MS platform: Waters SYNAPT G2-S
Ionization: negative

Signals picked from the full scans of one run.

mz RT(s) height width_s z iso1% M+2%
116.072 131 2.6e3 24 - - -
163.040 131 1.9e3 17 - - -
321.115 131 1.3e3 41 - - -
287.147 131 1.1e3 32 - - -
405.171 131 1.0e3 37 - - -
393.134 131 9.8e2 49 - - -
347.167 136 4.9e4 20 1 17 -
375.125 136 2.1e4 17 - - -
255.086 136 2.1e4 25 - - -
115.040 136 2.1e4 36 - - -
160.040 136 7.6e3 25 - - -
361.146 136 6.7e3 29 1 17 -
373.108 136 6.0e3 17 - - -
359.093 136 5.8e3 24 - - -
220.061 136 3.0e3 36 - - -
419.185 136 2.4e3 64 - - -
259.116 136 1.9e3 17 - - -
391.060 136 1.9e3 22 - - -
203.001 139 1.3e5 20 - - -
218.995 139 6.3e4 20 - - -
261.086 139 6.2e4 17 - - -
345.151 139 1.9e4 17 1 15 -
181.049 139 1.8e4 29 - - -
245.011 139 1.8e4 17 - - -
377.140 139 9.7e3 17 1 21 -
385.108 139 8.6e3 29 - - -
359.131 139 5.5e3 17 - - -
135.045 139 3.7e3 25 - - -
217.107 139 2.4e3 36 - - -
399.122 139 2.3e3 17 - - -
391.155 139 2.2e3 17 - - -
355.097 139 2.0e3 20 - - -
185.081 139 1.5e3 25 - - -
383.093 139 1.4e3 29 - - -
212.001 144 2.9e6 20 1 8 -
178.050 144 6.4e5 12 - - -
145.061 144 5.1e5 12 - - -
132.045 144 2.3e4 15 - - -
399.160 144 1.6e4 12 1 20 -
128.035 144 1.0e4 20 - - -
250.070 144 8.6e3 20 - - -
242.011 144 7.9e3 33 - - -
210.076 144 3.3e3 20 - - -
165.055 144 2.5e3 25 - - -
322.089 144 2.0e3 20 - - -
401.175 148 8.2e4 17 1 17 -
241.117 148 5.3e4 17 - - -
287.020 148 5.2e4 17 - - -
263.020 148 4.1e4 29 - - -
275.020 148 8.3e3 24 - - -
289.035 148 6.4e3 29 - - -
171.065 148 6.3e3 17 - - -
335.131 148 3.7e3 20 - - -
239.090 148 3.6e3 32 - - -
195.065 148 2.1e3 20 - - -
331.088 148 1.9e3 15 - - -
357.112 148 1.6e3 15 - - -
361.110 148 1.2e3 20 - - -
371.129 151 2.7e4 12 - - -
226.016 151 1.2e4 15 - - -
471.178 151 8.0e3 29 - - -
107.050 151 6.1e3 29 - - -
131.036 151 3.0e3 20 - - -
279.987 151 9.0e2 25 - - -
157.013 151 8.5e2 57 - - -
429.206 151 8.4e2 68 - - -
193.035 156 9.4e3 17 - - -
371.094 156 8.2e3 20 1 14 -
455.148 156 2.2e3 17 - - -
493.159 156 1.6e3 15 - - -
285.131 156 1.5e3 33 - - -
293.013 156 1.3e3 24 - - -
201.112 160 3.2e4 17 - - -
341.120 160 1.8e4 20 - - -
245.047 160 1.4e4 20 - - -
190.050 160 9.2e3 29 - - -
146.061 160 8.9e3 21 - - -
130.087 160 8.0e3 20 - - -
215.091 160 6.0e3 17 - - -
269.098 160 5.9e3 17 - - -
127.076 160 3.1e3 25 - - -
237.073 160 3.0e3 17 - - -
347.130 160 2.1e3 40 - - -
435.053 160 1.6e3 17 - - -
387.124 160 1.5e3 54 - - -
197.081 160 1.2e3 24 - - -
203.001 164 4.6e5 21 - - -
350.083 164 5.7e4 17 1 16 -
418.068 164 1.4e4 17 - - -
372.065 164 7.0e3 28 - - -
218.995 164 4.5e3 17 - - -
349.145 164 4.4e3 17 - - -
363.124 164 2.8e3 17 - - -
192.066 164 2.6e3 17 - - -
369.079 164 2.2e3 12 - - -
307.136 164 2.0e3 20 - - -
421.164 164 1.9e3 17 - - -
447.216 164 1.9e3 17 - - -
470.166 164 1.5e3 20 - - -
413.102 164 1.2e3 20 - - -
295.126 168 3.2e4 35 - - -
264.085 168 3.1e4 33 - - -
151.039 168 1.0e4 25 - - -
153.019 168 6.6e3 20 - - -
429.169 168 9.7e2 41 - - -
187.007 173 6.0e6 12 - - -
107.050 173 5.2e5 12 1 6 -
173.081 176 1.8e3 25 - - -
182.081 176 8.7e2 28 - - -
194.044 180 1.3e4 17 - - -
150.055 180 9.4e3 17 - - -
217.016 180 9.1e3 12 - - -
254.992 180 2.6e3 15 - - -
465.189 180 1.5e3 33 - - -
271.061 180 1.4e3 25 - - -
395.088 180 1.2e3 52 - - -
557.249 180 9.2e2 25 - - -
255.132 184 2.7e4 25 - - -
145.061 184 9.3e3 17 - - -
401.137 184 6.0e3 13 - - -
343.135 184 3.9e3 25 1 11 -
403.191 184 3.6e3 17 1 23 -
401.176 184 3.4e3 40 - - -
416.131 184 2.9e3 28 - - -
373.106 184 2.9e3 28 - - -
243.122 184 1.6e3 77 - - -
181.991 184 1.3e3 28 - - -
445.163 184 1.2e3 33 - - -
185.081 188 1.5e4 16 - - -
459.142 188 9.7e3 23 - - -
207.062 188 9.2e3 20 - - -
171.102 188 1.9e3 12 - - -
165.054 188 1.6e3 23 - - -
111.009 188 1.3e3 16 - - -
241.106 188 9.3e2 25 - - -
239.088 193 8.2e3 20 - - -
375.124 193 4.0e3 25 - - -
219.122 193 2.1e3 16 - - -
397.145 193 2.1e3 36 - - -
349.144 193 1.4e3 12 - - -
212.001 196 1.1e4 13 1 12 -
321.152 196 8.3e3 25 - - -
172.097 196 6.8e3 20 - - -
359.130 196 3.3e3 16 - - -
397.106 196 2.0e3 20 - - -
363.162 201 2.7e4 12 1 17 -
439.155 201 2.2e4 15 1 23 5
267.133 201 6.2e3 15 - - -
431.147 201 4.0e3 15 - - -
471.179 201 2.9e3 20 - - -
507.140 201 2.0e3 28 - - -
259.026 201 1.3e3 23 - - -
555.235 201 1.1e3 12 - - -
195.066 201 1.0e3 28 - - -
261.037 204 1.2e3 12 - - -
245.048 208 1.3e5 23 - - -
453.170 208 2.9e4 12 1 23 6
459.144 208 6.9e3 36 1 22 36
449.197 208 5.7e3 20 - - -
521.154 208 3.9e3 12 - - -
447.179 208 1.1e3 15 - - -
385.182 213 1.4e4 13 - - -
141.092 213 2.1e3 32 - - -
197.081 216 3.2e4 13 - - -
219.063 216 2.5e4 13 - - -
153.092 216 9.8e3 16 - - -
345.152 216 7.1e3 16 - - -
347.167 216 2.9e3 16 - - -
245.138 216 2.7e3 23 - - -
399.124 216 2.4e3 13 - - -
413.103 216 2.0e3 16 - - -
407.060 216 1.5e3 12 - - -
267.120 216 1.2e3 16 - - -
383.202 216 1.1e3 16 - - -
481.089 216 8.6e2 61 - - -
387.197 221 9.7e3 16 - - -
207.063 221 6.1e3 16 - - -
361.146 224 1.2e4 16 1 15 -
383.127 224 3.5e3 16 - - -
515.150 224 2.0e3 28 - - -
345.151 232 3.9e4 16 1 18 -
385.164 232 1.1e4 25 1 5 -
241.106 232 7.1e3 16 - - -
413.137 232 6.5e3 16 1 16 -
197.117 232 4.8e3 25 - - -
397.145 232 1.8e3 28 - - -
377.140 232 1.2e3 28 - - -
181.086 232 9.3e2 28 - - -
245.137 236 4.4e3 20 - - -
289.162 236 3.4e3 23 - - -
267.119 236 2.0e3 15 - - -
311.144 236 1.3e3 12 - - -
473.123 236 8.3e2 23 1 31 -
425.139 241 1.6e4 25 - - -
481.124 241 2.6e3 28 - - -
457.128 241 1.9e3 16 - - -
479.109 241 1.4e3 28 - - -
287.147 244 2.1e3 20 - - -
137.061 244 1.0e3 21 - - -
231.031 249 4.8e3 20 - - -
